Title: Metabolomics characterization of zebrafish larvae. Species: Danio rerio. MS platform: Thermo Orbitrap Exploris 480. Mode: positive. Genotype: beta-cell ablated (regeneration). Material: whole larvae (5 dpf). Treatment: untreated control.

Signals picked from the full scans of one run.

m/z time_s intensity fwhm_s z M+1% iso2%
298.097 468 9.6e4 7 - - -
391.194 468 8.6e4 5 - - -
173.092 469 2.4e5 6 - - -
227.114 469 1.3e5 5 - - -
241.131 469 1.1e5 6 - - -
114.066 470 6.0e5 4 - - -
192.123 470 2.9e5 23 - - -
386.113 470 2.7e5 6 1 16 -
384.129 470 9.8e4 9 - - -
198.087 471 4.2e5 25 - - -
363.188 471 2.2e5 6 1 14 -
253.130 471 2.0e5 17 1 16 -
190.082 471 1.5e5 4 - - -
124.087 471 5.6e5 3 - - -
264.119 471 5.2e5 5 1 9 -
282.156 471 1.6e5 6 - - -
101.017 473 1.2e5 15 - - -
174.087 473 7.8e4 19 - - -
88.076 473 7.7e5 13 1 4 -
475.177 473 1.3e5 5 - - -
448.166 473 8.3e4 5 - - -
114.066 474 6.3e5 6 - - -
248.113 474 8.5e4 6 - - -
99.092 474 8.3e4 31 - - -
163.060 474 8.1e4 5 - - -
365.106 475 7.4e5 4 1 13 -
343.124 475 6.0e5 6 1 10 -
266.124 475 4.8e5 6 1 11 -
381.080 475 3.0e5 6 1 13 7
124.087 475 2.8e5 3 - - -
325.113 475 2.4e5 6 1 11 -
310.176 475 2.3e5 8 1 17 -
460.240 475 1.7e5 6 1 17 -
85.028 475 1.5e5 6 - - -
286.140 475 1.3e5 7 - - -
388.181 475 1.0e5 5 - - -
244.140 475 9.1e4 6 - - -
223.054 475 8.8e4 14 - - -
216.134 475 8.1e4 6 - - -
145.050 475 8.0e4 5 - - -
367.066 475 2.8e5 29 - - -
303.031 475 1.6e5 6 - - -
246.206 475 1.1e5 30 1 17 -
373.208 475 9.4e4 5 - - -
156.068 476 1.2e5 4 - - -
359.193 477 5.3e5 6 1 16 -
364.703 477 3.0e5 6 2 34 -
408.231 477 1.8e5 6 - - -
393.250 477 1.5e5 6 - - -
304.162 478 6.7e5 5 - - -
170.092 478 5.3e5 12 1 8 -
320.184 478 5.0e5 5 - - -
339.176 478 4.6e5 5 1 14 -
108.056 478 3.2e5 12 1 6 -
294.181 478 1.8e5 6 1 18 -
338.145 478 1.7e5 14 1 18 -
274.013 478 1.5e5 74 - - -
351.176 478 1.5e5 6 1 14 -
280.128 478 1.4e5 6 - - -
387.199 478 1.2e5 6 - - -
252.109 478 1.2e5 15 - - -
369.061 478 1.1e5 28 - - -
319.180 478 1.1e5 5 - - -
377.146 478 1.1e5 6 - - -
213.098 478 9.5e4 8 - - -
270.100 478 8.8e4 6 - - -
371.187 479 1.5e5 6 - - -
165.088 479 1.3e5 27 - - -
122.081 479 9.0e4 18 - - -
111.055 480 6.3e5 10 1 6 -
280.139 480 2.1e5 6 1 13 -
305.165 480 7.6e4 9 - - -
290.184 480 4.7e5 6 - - -
340.198 480 2.5e5 6 1 16 -
289.180 480 1.0e5 6 - - -
114.066 481 5.8e5 9 - - -
157.074 481 2.3e5 27 - - -
156.069 481 1.6e5 8 - - -
82.052 481 1.2e5 45 - - -
359.168 481 8.4e4 5 - - -
305.229 482 1.2e5 6 - - -
243.074 482 9.6e4 7 - - -
272.018 482 4.0e5 73 - - -
156.069 482 1.7e5 8 - - -
275.164 482 8.3e4 6 - - -
103.087 483 1.1e5 5 - - -
104.101 484 1.1e5 12 - - -
284.122 484 9.5e4 9 - - -
229.058 484 8.3e4 6 - - -
640.403 484 7.9e4 6 1 29 -
98.071 485 7.3e5 5 - - -
81.045 485 6.2e5 5 - - -
124.087 485 3.1e5 4 - - -
156.069 486 1.4e5 8 - - -
385.726 487 1.9e5 7 1 17 -
268.104 487 1.8e5 25 1 14 -
306.160 487 8.4e4 6 - - -
230.158 487 1.5e5 6 - - -
129.102 487 1.3e5 13 - - -
261.200 487 9.6e4 15 - - -
241.130 488 3.2e5 6 1 11 -
276.192 489 1.6e5 6 1 12 -
540.263 489 1.2e5 6 - - -
289.162 489 1.2e5 6 - - -
105.104 489 1.2e5 7 - - -
386.228 489 8.0e4 9 2 40 -
114.066 490 5.2e5 19 - - -
148.133 490 2.9e5 13 - - -
156.069 490 1.2e5 15 - - -
522.203 490 9.7e4 5 - - -
110.071 491 6.2e5 16 - - -
116.107 491 5.7e5 6 1 9 -
261.156 491 1.5e5 6 1 15 -
124.087 492 5.5e5 2 - - -
85.076 492 5.0e5 5 - - -
290.183 492 1.1e5 6 - - -
87.092 492 1.1e5 4 - - -
246.108 492 7.8e5 7 - - -
269.093 492 4.0e5 7 - - -
237.090 492 1.8e5 7 1 17 -
245.105 492 1.5e5 6 - - -
156.070 492 1.4e5 6 - - -
239.070 492 8.7e4 23 - - -
268.090 492 8.1e4 7 - - -
280.990 492 7.9e4 7 - - -
320.021 492 7.8e4 7 - - -
310.177 492 7.7e4 6 - - -
249.107 493 2.0e5 6 - - -
278.994 493 1.6e5 8 - - -
261.031 493 1.4e5 9 - - -
263.106 493 9.6e4 9 - - -
245.057 494 7.4e5 9 1 10 5
239.150 494 4.7e5 8 1 13 -
198.114 494 1.9e5 7 - - -
199.123 494 1.5e5 6 - - -
238.076 494 1.2e5 7 - - -
182.110 494 1.2e5 7 - - -
276.167 494 1.0e5 6 - - -
222.102 494 5.5e5 8 - - -
368.064 494 1.0e5 8 - - -
135.088 494 9.7e4 7 - - -
484.277 494 9.5e4 6 1 37 -
182.097 494 9.2e4 6 - - -
267.039 494 8.0e4 13 - - -
248.161 495 1.2e5 6 - - -
104.103 495 1.1e5 8 - - -
124.087 496 2.5e5 2 - - -
242.642 496 2.5e5 6 2 23 -
260.197 496 7.3e5 15 - - -
290.210 498 1.2e5 7 - - -
85.076 498 4.8e5 5 - - -
262.151 500 7.3e5 6 1 11 -
178.059 500 2.9e5 58 - - -
279.157 500 1.0e5 14 1 15 -
428.262 501 2.5e5 5 1 21 -
234.145 501 1.8e5 6 - - -
90.091 501 1.7e5 16 - - -
708.337 501 1.2e5 5 - - -
401.106 501 9.3e4 6 - - -
120.102 501 6.0e5 3 - - -
194.118 501 9.7e4 47 - - -
275.172 503 1.0e5 7 1 9 -
102.091 504 5.1e5 4 - - -
81.045 506 4.8e5 11 - - -
246.181 506 2.3e5 12 1 10 -
177.135 506 1.9e5 18 - - -
134.117 507 8.0e4 14 - - -
176.164 509 1.3e5 10 1 8 -
276.167 510 4.1e5 7 1 11 -
74.060 510 1.5e5 9 - - -
122.081 513 2.8e5 2 - - -
104.107 514 6.6e5 15 - - -
104.992 514 1.8e5 23 - - -
246.156 514 3.2e5 7 1 11 -
142.948 514 9.5e4 43 - - -
164.128 515 3.3e5 9 - - -
242.208 515 3.1e5 9 - - -
215.125 515 9.0e4 18 - - -
104.071 517 2.4e5 4 1 5 -
248.161 518 2.2e5 7 1 12 -
262.151 518 1.8e5 7 - - -
114.066 519 5.9e5 18 - - -
123.085 519 2.7e5 7 - - -
232.140 519 1.7e5 6 1 7 -
81.045 520 4.4e5 9 - - -
87.092 520 1.6e5 26 - - -
289.162 521 1.3e5 7 - - -
218.150 522 9.8e4 7 1 13 -
275.172 522 8.8e4 7 - - -
137.125 523 2.6e5 9 - - -
161.114 523 2.4e5 9 - - -
77.091 523 1.3e5 15 - - -
120.105 523 8.0e4 9 - - -
81.045 524 4.2e5 11 - - -
138.135 524 2.1e5 9 - - -
121.109 525 7.6e5 9 - - -
104.992 525 2.0e5 27 - - -
244.166 525 1.8e5 17 1 11 -
234.145 525 1.3e5 7 - - -
117.102 528 5.2e5 10 1 5 -
